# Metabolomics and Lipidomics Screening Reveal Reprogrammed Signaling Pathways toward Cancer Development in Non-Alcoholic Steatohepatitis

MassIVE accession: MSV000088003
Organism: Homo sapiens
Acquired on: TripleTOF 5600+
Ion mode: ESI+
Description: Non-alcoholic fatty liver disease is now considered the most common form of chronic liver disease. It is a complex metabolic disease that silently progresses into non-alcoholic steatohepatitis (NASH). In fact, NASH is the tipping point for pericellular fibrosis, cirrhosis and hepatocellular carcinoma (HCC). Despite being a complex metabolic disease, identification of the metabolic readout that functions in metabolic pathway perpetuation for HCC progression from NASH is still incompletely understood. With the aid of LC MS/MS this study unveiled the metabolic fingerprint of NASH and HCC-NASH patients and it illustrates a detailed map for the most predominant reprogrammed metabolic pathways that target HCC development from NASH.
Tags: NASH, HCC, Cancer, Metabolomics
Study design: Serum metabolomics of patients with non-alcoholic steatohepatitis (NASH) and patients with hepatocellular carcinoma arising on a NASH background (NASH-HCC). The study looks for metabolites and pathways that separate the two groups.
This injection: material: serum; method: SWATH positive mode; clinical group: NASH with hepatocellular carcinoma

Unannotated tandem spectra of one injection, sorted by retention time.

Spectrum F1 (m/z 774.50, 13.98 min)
765.366 : 100, 758.215 : 69
129.103 : 65, 767.393 : 63
771.453 : 60, 763.389 : 60
120.081 : 57, 159.091 : 55
751.388 : 52, 86.097 : 46
740.403 : 43, 766.484 : 40
760.357 : 39, 761.425 : 37
766.850 : 37, 752.294 : 37
760.208 : 36, 774.504 : 35

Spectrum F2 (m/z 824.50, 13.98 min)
120.080 : 100, 159.089 : 85
809.395 : 76, 129.100 : 66
804.492 : 61, 86.095 : 57
802.478 : 47, 810.822 : 45
810.401 : 44, 806.411 : 44
805.436 : 43, 813.131 : 42
809.878 : 39, 807.943 : 39
819.984 : 38, 817.438 : 38
803.279 : 38, 818.018 : 35

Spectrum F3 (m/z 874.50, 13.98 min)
120.079 : 100, 855.439 : 82
853.453 : 72, 856.506 : 65
858.283 : 64, 86.096 : 60
159.091 : 60, 868.249 : 60
857.937 : 57, 866.342 : 55
866.480 : 54, 858.508 : 54
129.100 : 54, 874.499 : 52
857.487 : 51, 867.051 : 50
854.506 : 49, 854.294 : 48

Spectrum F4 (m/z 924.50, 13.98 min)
909.448 : 100, 910.862 : 80
908.223 : 73, 913.446 : 64
909.307 : 60, 913.277 : 57
120.080 : 54, 910.687 : 50
910.475 : 48, 911.983 : 47
159.089 : 47, 911.851 : 45
416.218 : 44, 906.499 : 43
911.211 : 42, 902.452 : 41
915.705 : 40, 920.203 : 39

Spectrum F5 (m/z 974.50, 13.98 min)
970.771 : 100, 972.191 : 98
416.215 : 89, 972.916 : 75
970.539 : 73, 971.475 : 71
971.836 : 68, 955.381 : 66
971.962 : 64, 969.359 : 64
957.522 : 62, 963.645 : 61
971.744 : 60, 957.173 : 58
970.639 : 58, 962.818 : 57
954.387 : 57, 967.137 : 56

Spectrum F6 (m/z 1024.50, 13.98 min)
1008.264 : 100, 1006.806 : 84
1011.171 : 81, 1009.527 : 80
1008.112 : 62, 1005.372 : 60
1015.403 : 55, 1009.680 : 55
1012.525 : 55, 1002.971 : 53
1014.533 : 49, 1006.604 : 49
1009.285 : 48, 1011.447 : 47
1005.628 : 47, 1009.982 : 45
1009.136 : 44, 1006.294 : 44

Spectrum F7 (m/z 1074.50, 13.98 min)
1051.661 : 100, 1074.512 : 91
1067.318 : 89, 1053.210 : 79
1064.629 : 76, 416.219 : 74
1069.481 : 65, 1064.111 : 64
1050.057 : 62, 1053.415 : 62
988.789 : 61, 1064.462 : 58

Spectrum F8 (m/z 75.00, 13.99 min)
59.048 : 100, 53.001 : 27
69.043 : 18, 65.039 : 11
56.048 : 9, 72.082 : 8
60.046 : 7, 61.029 : 7
53.038 : 6, 60.081 : 5
68.047 : 5, 73.066 : 3
61.040 : 3, 70.064 : 1
67.038 : 1, 55.053 : 1
51.026 : 1

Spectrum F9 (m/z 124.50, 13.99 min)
118.085 : 100, 58.063 : 58
59.048 : 37, 65.038 : 33
59.071 : 22, 122.096 : 22
109.008 : 19, 119.087 : 18
103.049 : 18, 73.063 : 18
72.083 : 16, 91.052 : 16
77.038 : 15, 55.054 : 15
121.030 : 15, 114.091 : 14
121.090 : 11, 108.074 : 11

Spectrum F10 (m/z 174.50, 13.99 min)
158.155 : 100, 149.024 : 26
135.045 : 17, 170.096 : 16
102.092 : 15, 153.060 : 13
133.063 : 13, 73.064 : 13
158.097 : 12, 145.081 : 11
159.158 : 11, 117.055 : 10
105.035 : 9, 133.020 : 9
136.108 : 9, 155.099 : 9
128.060 : 8, 164.139 : 8

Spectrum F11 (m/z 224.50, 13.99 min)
205.158 : 100, 141.000 : 80
149.023 : 77, 175.147 : 60
77.039 : 53, 219.046 : 46
220.184 : 41, 95.086 : 39
214.091 : 39, 159.064 : 39
193.160 : 38, 158.026 : 31
133.099 : 31, 55.054 : 29
147.116 : 28, 81.071 : 27
220.050 : 26, 109.103 : 26

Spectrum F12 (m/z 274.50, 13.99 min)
149.024 : 100, 150.027 : 14
254.212 : 11, 201.047 : 9
205.087 : 7, 256.303 : 5
57.070 : 5, 181.089 : 5
236.198 : 5, 121.029 : 5
271.186 : 4, 270.281 : 4
202.045 : 3, 250.177 : 3
264.187 : 3, 255.215 : 3
151.029 : 3, 70.064 : 3

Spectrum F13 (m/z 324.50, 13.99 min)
85.027 : 100, 129.018 : 73
185.081 : 73, 162.054 : 53
283.184 : 45, 305.158 : 33
311.123 : 25, 163.147 : 23
112.894 : 21, 240.229 : 20
278.220 : 20, 259.155 : 18
277.213 : 18, 203.090 : 18
310.179 : 18, 317.115 : 16
231.085 : 15, 121.101 : 15

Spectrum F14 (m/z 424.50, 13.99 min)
416.308 : 100, 355.271 : 27
409.166 : 25, 414.307 : 23
417.328 : 22, 387.178 : 21
112.894 : 19, 149.023 : 19
415.301 : 18, 421.213 : 18
397.255 : 17, 395.256 : 16
419.330 : 16, 133.084 : 16
417.204 : 16, 185.117 : 16
422.247 : 14, 339.257 : 14

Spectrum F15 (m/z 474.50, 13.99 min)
341.019 : 100, 445.119 : 65
429.091 : 41, 357.281 : 40
446.120 : 38, 466.326 : 38
464.277 : 31, 455.206 : 30
342.017 : 29, 147.064 : 28
431.090 : 26, 465.306 : 26
443.235 : 24, 454.288 : 22
343.007 : 20, 207.031 : 20
255.228 : 19, 470.246 : 19

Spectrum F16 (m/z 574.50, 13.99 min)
464.281 : 100, 564.345 : 57
565.296 : 41, 559.280 : 38
569.259 : 37, 571.392 : 37
567.305 : 36, 570.284 : 34
500.303 : 32, 565.363 : 29
299.134 : 29, 555.150 : 29
552.352 : 28, 465.280 : 28
563.181 : 27, 557.277 : 26
553.283 : 26, 551.206 : 25

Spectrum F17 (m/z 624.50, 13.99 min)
299.140 : 100, 610.179 : 34
429.167 : 29, 355.070 : 26
300.144 : 26, 427.152 : 24
612.185 : 19, 301.124 : 17
611.183 : 16, 327.134 : 14
430.170 : 13, 601.262 : 12
615.247 : 10, 613.188 : 9
286.131 : 8, 411.156 : 8
255.116 : 8, 333.128 : 8

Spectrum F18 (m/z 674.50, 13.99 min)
671.213 : 100, 672.220 : 40
467.119 : 25, 529.212 : 20
665.248 : 16, 315.107 : 15
373.080 : 12, 651.349 : 11
655.226 : 11, 629.225 : 10
333.107 : 10, 466.118 : 10
511.200 : 8, 587.218 : 8
647.245 : 7, 468.126 : 7
465.107 : 6, 421.119 : 6

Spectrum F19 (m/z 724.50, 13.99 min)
703.203 : 100, 499.116 : 54
704.212 : 37, 705.210 : 21
500.118 : 15, 701.227 : 8
501.113 : 8, 721.344 : 6
709.376 : 6, 481.107 : 5
707.346 : 5, 709.185 : 5
706.226 : 5, 669.227 : 5
718.229 : 5, 711.463 : 5
713.341 : 4, 684.379 : 4

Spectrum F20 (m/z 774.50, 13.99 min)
759.228 : 100, 758.220 : 91
765.372 : 89, 766.359 : 84
120.081 : 84, 760.369 : 84
159.091 : 82, 603.369 : 70
762.503 : 70, 743.369 : 69
774.504 : 68, 758.382 : 68
129.103 : 65, 753.931 : 65
753.448 : 62, 772.439 : 61
767.450 : 56, 762.208 : 56

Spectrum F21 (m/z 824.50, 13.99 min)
159.091 : 100, 120.079 : 98
809.387 : 85, 808.396 : 78
129.102 : 68, 804.445 : 60
807.722 : 52, 806.739 : 49
86.095 : 48, 806.918 : 47
783.431 : 46, 806.632 : 46
811.366 : 45, 812.409 : 44
815.464 : 41, 813.561 : 41
793.349 : 41, 775.414 : 40

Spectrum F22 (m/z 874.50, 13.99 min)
120.081 : 100, 853.426 : 98
854.435 : 90, 129.102 : 77
86.097 : 70, 851.649 : 68
863.745 : 63, 159.092 : 63
872.808 : 60, 855.815 : 54
860.492 : 52, 854.302 : 51
862.813 : 50, 858.470 : 48
856.991 : 46, 416.213 : 45
859.317 : 45, 862.275 : 45

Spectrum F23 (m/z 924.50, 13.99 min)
912.041 : 100, 910.697 : 82
910.882 : 61, 912.211 : 56
914.946 : 53, 120.081 : 51
913.293 : 50, 914.791 : 49
915.980 : 48, 908.263 : 48
159.092 : 47, 920.548 : 46
129.104 : 45, 909.506 : 43
903.443 : 41, 906.961 : 41
917.399 : 40, 416.216 : 40

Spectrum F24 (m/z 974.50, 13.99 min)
972.069 : 100, 971.927 : 93
416.215 : 80, 970.538 : 71
972.373 : 53, 970.685 : 49
972.835 : 40, 702.342 : 39
971.756 : 38, 971.611 : 36
970.856 : 36, 963.448 : 36
959.376 : 35, 956.763 : 35
968.019 : 33, 972.241 : 30
966.184 : 29

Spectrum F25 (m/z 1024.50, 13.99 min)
1009.535 : 100, 1010.522 : 60
1008.164 : 45, 1006.669 : 39
1007.978 : 36, 1009.759 : 36
1009.058 : 33, 1005.474 : 32
1006.078 : 32, 1012.303 : 32
1014.074 : 30, 657.236 : 29
1013.287 : 29, 1010.951 : 28
1011.089 : 27, 1021.549 : 26
1008.283 : 26, 1005.067 : 26

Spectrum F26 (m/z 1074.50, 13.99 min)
1051.436 : 100, 1054.593 : 86
416.216 : 79, 1055.559 : 62
1063.673 : 50, 1053.115 : 50
1056.745 : 50, 1050.905 : 47
1066.269 : 46, 366.138 : 45
1055.038 : 45

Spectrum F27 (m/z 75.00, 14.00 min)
59.048 : 100, 69.045 : 19
53.001 : 16, 65.037 : 10
72.081 : 10, 61.026 : 10
53.038 : 9, 70.064 : 8
72.045 : 7, 60.081 : 5
57.032 : 5, 73.067 : 5
50.015 : 4, 60.051 : 3
56.048 : 3, 55.054 : 2
51.021 : 2, 61.038 : 2

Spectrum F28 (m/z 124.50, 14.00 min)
118.084 : 100, 58.064 : 62
59.047 : 40, 65.038 : 26
73.065 : 25, 121.029 : 23
59.072 : 19, 72.079 : 18
79.052 : 15, 103.053 : 15
109.013 : 15, 114.091 : 14
77.036 : 14, 93.069 : 13
70.064 : 12, 91.051 : 12
119.085 : 11, 84.959 : 11

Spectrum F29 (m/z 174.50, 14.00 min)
158.154 : 100, 149.023 : 30
135.043 : 22, 163.037 : 18
158.094 : 18, 170.098 : 17
159.157 : 17, 102.090 : 15
162.102 : 15, 135.094 : 14
150.103 : 13, 171.149 : 12
167.095 : 12, 163.128 : 11
112.895 : 11, 84.959 : 11
133.064 : 11, 123.114 : 10

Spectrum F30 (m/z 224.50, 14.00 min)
205.158 : 100, 149.023 : 86
158.026 : 73, 141.001 : 69
219.047 : 68, 175.149 : 49
77.038 : 49, 214.088 : 49
95.085 : 41, 220.186 : 41
93.066 : 31, 55.054 : 31
217.105 : 31, 177.126 : 30
159.067 : 28, 67.053 : 26
119.084 : 26, 193.162 : 25

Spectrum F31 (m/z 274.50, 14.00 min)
149.023 : 100, 150.026 : 9
201.048 : 7, 256.264 : 6
254.213 : 6, 256.301 : 4
255.167 : 4, 57.070 : 4
121.030 : 4, 236.200 : 3
205.089 : 3, 270.278 : 3
181.086 : 3, 209.121 : 3
271.175 : 3, 269.136 : 3
240.224 : 3, 239.162 : 3

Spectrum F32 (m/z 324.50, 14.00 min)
185.081 : 100, 85.028 : 97
129.017 : 96, 162.054 : 59
283.189 : 55, 305.161 : 33
203.093 : 32, 259.149 : 31
112.896 : 28, 277.215 : 26
163.146 : 26, 310.186 : 22
309.196 : 20, 240.229 : 20
231.087 : 19, 320.288 : 19
317.111 : 19, 301.139 : 18

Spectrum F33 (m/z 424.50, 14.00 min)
416.307 : 100, 409.174 : 60
417.322 : 56, 415.207 : 39
413.256 : 38, 409.273 : 35
283.120 : 31, 323.274 : 29
411.199 : 29, 119.051 : 28
414.293 : 27, 387.177 : 27
207.033 : 25, 414.238 : 25
415.321 : 24, 149.025 : 24
112.896 : 24, 411.157 : 23

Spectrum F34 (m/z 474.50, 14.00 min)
445.122 : 100, 341.022 : 84
429.088 : 70, 357.280 : 53
457.253 : 38, 461.238 : 33
455.232 : 33, 447.122 : 33
430.092 : 33, 453.230 : 31
464.288 : 27, 446.128 : 25
358.286 : 24, 147.068 : 22
392.320 : 21, 468.235 : 20
465.296 : 20, 431.095 : 19

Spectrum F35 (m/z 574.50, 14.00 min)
464.283 : 100, 465.286 : 37
552.347 : 37, 565.304 : 31
483.127 : 31, 554.380 : 30
557.370 : 28, 557.284 : 26
552.238 : 24, 569.335 : 23
559.293 : 23, 567.297 : 22
299.141 : 22, 568.281 : 21
566.318 : 21, 555.177 : 21
572.312 : 21, 559.368 : 20

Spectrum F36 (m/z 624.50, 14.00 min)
299.140 : 100, 610.181 : 43
355.070 : 35, 429.169 : 34
300.146 : 26, 427.148 : 24
601.267 : 22, 611.192 : 19
612.188 : 19, 301.120 : 16
327.133 : 15, 430.167 : 12
615.258 : 10, 356.066 : 9
428.155 : 8, 619.395 : 8
613.415 : 8, 609.330 : 8

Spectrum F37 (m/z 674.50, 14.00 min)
671.217 : 100, 672.217 : 48
467.122 : 18, 529.210 : 17
665.259 : 14, 466.118 : 14
655.242 : 11, 651.356 : 11
315.101 : 10, 373.081 : 8
511.197 : 7, 629.227 : 7
587.220 : 7, 647.245 : 7
657.239 : 7, 315.137 : 6
333.113 : 6, 530.213 : 6

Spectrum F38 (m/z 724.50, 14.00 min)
703.206 : 100, 499.114 : 78
704.203 : 47, 705.203 : 28
500.119 : 21, 721.345 : 10
712.451 : 10, 722.354 : 9
501.113 : 8, 711.431 : 8
481.110 : 8, 706.372 : 7
685.199 : 7, 715.337 : 7
705.371 : 6, 719.247 : 6
718.204 : 6, 714.420 : 5

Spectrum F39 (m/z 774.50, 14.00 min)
765.383 : 100, 766.388 : 92
120.080 : 91, 764.420 : 82
129.101 : 77, 159.091 : 75
86.095 : 74, 760.230 : 70
759.243 : 66, 763.367 : 65
557.234 : 63, 720.380 : 61
752.343 : 60, 752.474 : 60
764.238 : 58, 740.345 : 57
766.672 : 55, 767.930 : 54

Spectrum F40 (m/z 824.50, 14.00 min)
809.402 : 100, 120.080 : 79
159.093 : 64, 763.389 : 63
129.102 : 58, 806.845 : 54
801.414 : 54, 762.900 : 42
818.425 : 42, 86.095 : 42
809.857 : 41, 811.469 : 36
812.395 : 36, 684.377 : 36
772.899 : 32, 819.303 : 32
809.010 : 32, 810.723 : 31

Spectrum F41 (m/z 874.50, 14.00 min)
860.727 : 100, 120.081 : 94
854.452 : 93, 859.474 : 89
159.090 : 78, 857.660 : 77
852.473 : 75, 129.102 : 74
855.498 : 72, 853.436 : 69
857.890 : 67, 86.097 : 66
860.456 : 61, 858.875 : 60
857.385 : 60, 865.466 : 59
858.699 : 59, 821.456 : 57

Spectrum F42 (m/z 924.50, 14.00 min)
908.065 : 100, 910.769 : 98
911.784 : 98, 909.429 : 88
909.336 : 85, 120.082 : 84
910.847 : 81, 914.427 : 80
909.537 : 76, 906.802 : 76
920.540 : 75, 915.448 : 73
912.496 : 69, 910.667 : 67
918.566 : 64, 913.462 : 62
916.382 : 61, 129.103 : 59

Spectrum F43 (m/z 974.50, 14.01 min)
972.063 : 100, 970.616 : 88
416.216 : 85, 971.996 : 79
120.081 : 69, 972.610 : 49
972.756 : 47, 968.664 : 47
972.297 : 44, 953.357 : 43
971.731 : 43, 967.411 : 43
965.945 : 42, 974.505 : 41
971.460 : 40, 961.998 : 39
874.474 : 39, 967.623 : 37

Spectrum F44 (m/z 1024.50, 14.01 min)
1008.154 : 100, 1006.799 : 81
1012.563 : 64, 1006.619 : 64
1011.622 : 60, 416.216 : 59
1009.521 : 58, 1009.932 : 57
1005.160 : 54, 1006.506 : 52
1019.275 : 51, 1015.432 : 50
1008.438 : 50, 1010.858 : 50
1014.924 : 49, 1011.101 : 46
1007.455 : 46, 1013.890 : 44

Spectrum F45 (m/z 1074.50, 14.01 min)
416.210 : 100, 1051.435 : 86
1051.912 : 83, 1069.908 : 82
1052.725 : 81, 1058.265 : 75
1058.369 : 75, 1069.528 : 74
366.137 : 74, 1054.845 : 74

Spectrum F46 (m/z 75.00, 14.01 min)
59.050 : 100, 69.044 : 16
60.080 : 15, 55.055 : 12
53.037 : 11, 61.027 : 11
60.046 : 8, 53.001 : 7
65.038 : 5, 70.067 : 4
73.042 : 3, 72.077 : 3
67.056 : 2, 61.042 : 2
50.014 : 1

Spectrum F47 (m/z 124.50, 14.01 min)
118.086 : 100, 58.065 : 87
59.050 : 54, 65.039 : 48
115.056 : 42, 114.091 : 40
122.095 : 38, 93.054 : 35
59.071 : 29, 73.064 : 27
72.081 : 25, 79.054 : 25
100.077 : 24, 121.075 : 18
108.082 : 17, 55.056 : 17
77.038 : 16, 69.069 : 15

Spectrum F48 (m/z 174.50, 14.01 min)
158.154 : 100, 149.025 : 26
159.083 : 19, 135.043 : 19
133.097 : 11, 163.123 : 11
133.061 : 10, 107.050 : 10
57.071 : 10, 163.037 : 10
160.082 : 9, 112.896 : 8
167.084 : 8, 84.960 : 8
159.160 : 8, 162.113 : 8
102.093 : 8, 170.095 : 8

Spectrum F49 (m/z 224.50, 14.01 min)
205.157 : 100, 149.023 : 87
219.045 : 60, 141.000 : 51
175.146 : 49, 158.027 : 45
220.182 : 43, 159.065 : 40
95.085 : 38, 214.089 : 37
193.157 : 36, 77.037 : 34
207.169 : 26, 203.134 : 23
165.053 : 23, 219.172 : 21
129.068 : 21, 211.167 : 21

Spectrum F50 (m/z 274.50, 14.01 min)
149.023 : 100, 256.264 : 15
201.046 : 10, 254.210 : 8
150.027 : 8, 205.085 : 6
57.069 : 5, 236.200 : 4
257.265 : 4, 191.113 : 3
256.304 : 3, 88.073 : 3
203.105 : 3, 266.154 : 3
181.088 : 3, 121.026 : 3
133.098 : 3, 261.140 : 3

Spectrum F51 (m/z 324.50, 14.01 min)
185.082 : 100, 85.029 : 100
129.018 : 82, 162.055 : 82
305.163 : 42, 310.181 : 42
283.190 : 39, 318.282 : 30
181.163 : 27, 314.349 : 27
163.147 : 26, 259.156 : 26
277.219 : 22, 315.138 : 21
139.005 : 21, 317.237 : 20
311.135 : 20, 112.896 : 20

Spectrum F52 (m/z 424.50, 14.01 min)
416.315 : 100, 421.203 : 75
414.300 : 73, 409.171 : 64
185.119 : 63, 417.313 : 62
355.264 : 55, 112.897 : 53
221.087 : 43, 405.189 : 43
391.266 : 42, 417.179 : 42
119.049 : 40, 411.179 : 39
149.024 : 35, 417.214 : 32
283.124 : 32, 341.291 : 32

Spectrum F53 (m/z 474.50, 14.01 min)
445.114 : 100, 341.015 : 84
429.086 : 62, 446.122 : 43
453.227 : 32, 464.276 : 32
471.241 : 30, 357.275 : 29
455.205 : 29, 465.271 : 27
447.116 : 24, 342.017 : 22
343.016 : 22, 431.091 : 22
295.103 : 21, 462.151 : 21
392.312 : 21, 466.339 : 19

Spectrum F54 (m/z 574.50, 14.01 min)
464.283 : 100, 483.126 : 79
559.320 : 49, 558.255 : 47
357.281 : 45, 299.137 : 44
570.335 : 41, 566.333 : 40
571.282 : 39, 565.310 : 39
561.306 : 39, 569.289 : 36
567.310 : 36, 560.357 : 35
555.319 : 31, 568.179 : 30
557.294 : 30, 563.272 : 27

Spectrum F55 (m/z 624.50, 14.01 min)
299.140 : 100, 610.186 : 42
429.163 : 37, 427.148 : 32
355.068 : 30, 300.144 : 25
611.194 : 25, 601.270 : 19
612.185 : 19, 301.115 : 17
327.137 : 15, 613.185 : 14
607.293 : 13, 430.169 : 12
609.325 : 11, 615.245 : 11
602.280 : 10, 411.158 : 10

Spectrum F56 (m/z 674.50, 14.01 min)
671.211 : 100, 672.216 : 49
467.118 : 22, 529.204 : 21
315.116 : 19, 665.244 : 18
651.346 : 13, 655.236 : 12
466.110 : 12, 629.224 : 11
511.190 : 11, 333.109 : 10
666.247 : 10, 663.261 : 9
647.236 : 9, 373.079 : 8
530.210 : 8, 653.352 : 8

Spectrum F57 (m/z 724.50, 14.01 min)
703.203 : 100, 499.113 : 60
704.205 : 41, 705.205 : 19
500.121 : 14, 722.359 : 14
701.212 : 10, 721.314 : 8
718.206 : 8, 709.173 : 8
703.322 : 8, 481.101 : 8
501.108 : 8, 711.434 : 7
159.095 : 7, 684.377 : 7
702.428 : 7, 706.407 : 7

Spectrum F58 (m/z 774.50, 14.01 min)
763.390 : 100, 760.232 : 75
159.093 : 68, 765.361 : 62
120.080 : 58, 758.217 : 55
752.321 : 53, 768.520 : 45
766.384 : 44, 769.342 : 41
762.503 : 41, 762.905 : 39
129.103 : 39, 761.430 : 35
682.411 : 34, 754.457 : 33
767.402 : 32, 759.387 : 30

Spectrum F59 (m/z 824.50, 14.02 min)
159.092 : 100, 809.387 : 97
120.081 : 91, 129.103 : 74
805.406 : 69, 820.430 : 66
812.446 : 61, 817.309 : 56
802.468 : 56, 807.433 : 54
86.097 : 53, 793.422 : 51
815.438 : 49, 762.904 : 49
816.449 : 48, 245.083 : 47
784.932 : 46, 807.754 : 46

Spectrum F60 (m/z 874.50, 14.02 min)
854.427 : 100, 159.091 : 92
120.082 : 86, 129.103 : 67
863.476 : 64, 857.982 : 63
864.533 : 60, 86.097 : 52
854.246 : 51, 861.517 : 49
864.782 : 49, 853.029 : 48
856.478 : 48, 853.413 : 46
856.222 : 46, 871.796 : 46
860.980 : 43, 813.418 : 41

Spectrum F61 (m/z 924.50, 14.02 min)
910.649 : 100, 910.518 : 100
913.558 : 92, 920.556 : 90
910.778 : 88, 913.225 : 87
917.968 : 75, 907.907 : 71
909.527 : 68, 120.082 : 68
886.008 : 65, 921.521 : 65
908.101 : 64, 909.008 : 64
908.657 : 63, 918.538 : 62
908.330 : 62, 887.488 : 57

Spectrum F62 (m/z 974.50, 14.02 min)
416.214 : 100, 969.836 : 74
972.332 : 73, 971.994 : 72
970.632 : 70, 972.086 : 65
970.957 : 62, 969.280 : 53
955.446 : 49, 969.508 : 48
971.179 : 47, 971.517 : 46
965.068 : 46, 967.394 : 45
972.602 : 45, 968.519 : 44
952.058 : 41, 956.240 : 41

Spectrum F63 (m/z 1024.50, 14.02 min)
1010.980 : 100, 1008.258 : 53
1008.803 : 51, 1012.547 : 46
1014.105 : 44, 1009.742 : 42
1011.724 : 42, 1006.752 : 42
1007.000 : 40, 416.219 : 39
1006.564 : 39, 1004.515 : 39
1010.207 : 38, 1012.317 : 36
1007.509 : 35, 1005.079 : 34
1008.355 : 33, 1010.649 : 33

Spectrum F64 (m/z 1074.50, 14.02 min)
1052.639 : 100, 1056.484 : 92
657.237 : 88, 1058.271 : 78
416.218 : 74, 1071.912 : 73
1064.522 : 72, 702.333 : 72
1052.405 : 72, 1050.801 : 69
1072.978 : 68, 1055.686 : 64
1056.861 : 64, 1051.916 : 64
1051.291 : 62

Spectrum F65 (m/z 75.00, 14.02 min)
59.049 : 100, 53.001 : 13
69.045 : 11, 61.037 : 11
60.082 : 4, 53.037 : 4
70.064 : 3, 60.049 : 3
61.028 : 3, 72.082 : 2
68.054 : 2, 50.013 : 2

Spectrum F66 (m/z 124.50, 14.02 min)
118.087 : 100, 58.066 : 55
65.040 : 28, 59.049 : 28
73.065 : 22, 91.054 : 18
59.073 : 15, 122.096 : 14
121.030 : 14, 93.054 : 12
77.039 : 11, 60.043 : 11
72.082 : 10, 107.071 : 9
55.054 : 7, 111.088 : 7
105.071 : 7, 114.090 : 7

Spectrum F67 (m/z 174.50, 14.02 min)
158.153 : 100, 102.093 : 18
149.023 : 17, 157.092 : 13
135.043 : 11, 95.086 : 11
159.067 : 10, 93.066 : 10
120.084 : 9, 141.079 : 9
143.047 : 9, 163.041 : 9
163.129 : 9, 171.147 : 9
91.054 : 8, 123.081 : 8
84.959 : 8, 171.099 : 7

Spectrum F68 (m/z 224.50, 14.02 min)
149.024 : 100, 141.000 : 96
205.158 : 91, 175.150 : 68
219.048 : 57, 158.028 : 51
95.084 : 46, 77.037 : 44
214.088 : 44, 220.182 : 43
159.065 : 40, 206.161 : 31
83.084 : 30, 81.068 : 28
219.172 : 24, 55.053 : 24
67.051 : 24, 129.070 : 23

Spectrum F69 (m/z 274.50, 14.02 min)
149.024 : 100, 256.266 : 15
150.026 : 8, 254.214 : 8
201.047 : 7, 205.086 : 6
57.070 : 6, 236.203 : 5
256.300 : 4, 88.076 : 4
266.152 : 3, 70.064 : 3
121.028 : 3, 257.264 : 3
252.161 : 3, 221.151 : 3
239.152 : 3, 269.227 : 3

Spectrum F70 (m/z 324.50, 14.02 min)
185.081 : 100, 85.028 : 98
129.017 : 83, 162.054 : 79
283.191 : 68, 259.154 : 45
203.091 : 43, 305.160 : 38
318.278 : 33, 112.894 : 32
315.141 : 31, 163.150 : 30
186.086 : 25, 133.091 : 25
199.168 : 25, 293.234 : 23
111.007 : 22, 269.135 : 21

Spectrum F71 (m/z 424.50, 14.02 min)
416.311 : 100, 355.262 : 74
411.185 : 53, 409.170 : 48
373.274 : 44, 417.315 : 34
417.214 : 33, 412.281 : 28
119.047 : 28, 112.893 : 27
415.310 : 26, 414.306 : 26
421.193 : 26, 412.196 : 25
357.275 : 25, 374.282 : 25
401.235 : 24, 413.282 : 24

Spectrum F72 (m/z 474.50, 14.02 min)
341.016 : 100, 445.122 : 80
429.090 : 74, 446.116 : 52
464.279 : 46, 342.017 : 44
430.086 : 37, 455.218 : 35
453.220 : 33, 457.236 : 32
357.279 : 31, 369.126 : 31
343.015 : 28, 462.155 : 25
147.064 : 24, 207.033 : 23
467.228 : 23, 466.326 : 22

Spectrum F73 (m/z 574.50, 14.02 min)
483.121 : 100, 565.302 : 46
464.281 : 44, 484.133 : 36
485.123 : 34, 559.293 : 33
522.143 : 28, 357.284 : 24
529.241 : 24, 561.317 : 22
554.351 : 21, 557.263 : 21
551.195 : 21, 500.333 : 20
569.248 : 20, 563.214 : 20
571.288 : 19, 467.142 : 19

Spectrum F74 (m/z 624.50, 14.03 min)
299.142 : 100, 610.185 : 37
355.072 : 32, 429.170 : 28
300.144 : 28, 601.272 : 27
427.155 : 26, 611.189 : 20
301.121 : 17, 609.315 : 15
607.320 : 13, 612.186 : 13
621.308 : 10, 616.212 : 10
255.115 : 9, 356.073 : 9
615.250 : 9, 617.476 : 9
